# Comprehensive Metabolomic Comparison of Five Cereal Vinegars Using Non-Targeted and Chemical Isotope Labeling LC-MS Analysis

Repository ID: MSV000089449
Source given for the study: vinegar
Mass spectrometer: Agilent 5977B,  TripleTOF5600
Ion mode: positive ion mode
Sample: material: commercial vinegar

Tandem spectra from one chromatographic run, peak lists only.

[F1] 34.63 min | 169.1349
mass | 50.017 | 65.043 | 69.003 | 82.068 | 105.073 | 114.045 | 115.051 | 116.049 | 140.044 | 141.058
relative abundance | 8 | 5 | 9 | 10 | 6 | 12 | 100 | 18 | 27 | 7

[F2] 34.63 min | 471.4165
mass | 88.076 | 88.112 | 338.337 | 426.190
relative abundance | 47 | 4 | 100 | 18

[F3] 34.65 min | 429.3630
mass | 83.086 | 97.101 | 135.117 | 282.278 | 303.306 | 321.316 | 338.342 | 384.352
relative abundance | 2 | 2 | 2 | 2 | 10 | 20 | 100 | 2

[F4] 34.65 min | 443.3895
mass | 149.021 | 338.330
relative abundance | 100 | 97

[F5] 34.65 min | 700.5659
mass | 119.085 | 120.090 | 221.076 | 269.236 | 683.450 | 683.476
relative abundance | 12 | 7 | 18 | 5 | 25 | 100

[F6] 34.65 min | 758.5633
mass | 207.035 | 221.086 | 265.008 | 267.003 | 269.246 | 281.053 | 283.262 | 325.001 | 326.957 | 341.015 | 341.027 | 355.078 | 415.025 | 415.041 | 429.088 | 503.120 | 741.526 | 758.553
relative abundance | 10 | 9 | 10 | 6 | 18 | 65 | 71 | 11 | 6 | 11 | 6 | 19 | 8 | 16 | 29 | 31 | 15 | 100

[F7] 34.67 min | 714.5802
mass | 283.263 | 441.310 | 441.327 | 459.381 | 551.483 | 551.496 | 697.496 | 697.530
relative abundance | 100 | 6 | 7 | 3 | 8 | 6 | 4 | 23

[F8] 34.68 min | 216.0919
mass | 60.050 | 69.039 | 70.069 | 71.048 | 86.096 | 92.903 | 97.030 | 100.078 | 126.088 | 128.107 | 133.931 | 156.108 | 188.129 | 198.116
relative abundance | 8 | 27 | 12 | 21 | 30 | 14 | 4 | 7 | 22 | 46 | 14 | 4 | 5 | 100

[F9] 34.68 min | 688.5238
mass | 73.053 | 281.052 | 342.013 | 343.025 | 356.081 | 431.083 | 433.103
relative abundance | 38 | 100 | 55 | 14 | 28 | 77 | 47

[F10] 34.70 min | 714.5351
mass | 269.247 | 283.269 | 441.313 | 551.481 | 697.485 | 697.510 | 714.531
relative abundance | 42 | 100 | 27 | 20 | 4 | 24 | 58

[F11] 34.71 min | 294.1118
mass | 91.054 | 92.065 | 202.038 | 294.109
relative abundance | 38 | 4 | 11 | 100

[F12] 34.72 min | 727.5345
mass | 119.087 | 120.092 | 129.057 | 413.320 | 548.407 | 682.474 | 682.525 | 727.534
relative abundance | 29 | 11 | 13 | 3 | 5 | 100 | 6 | 55
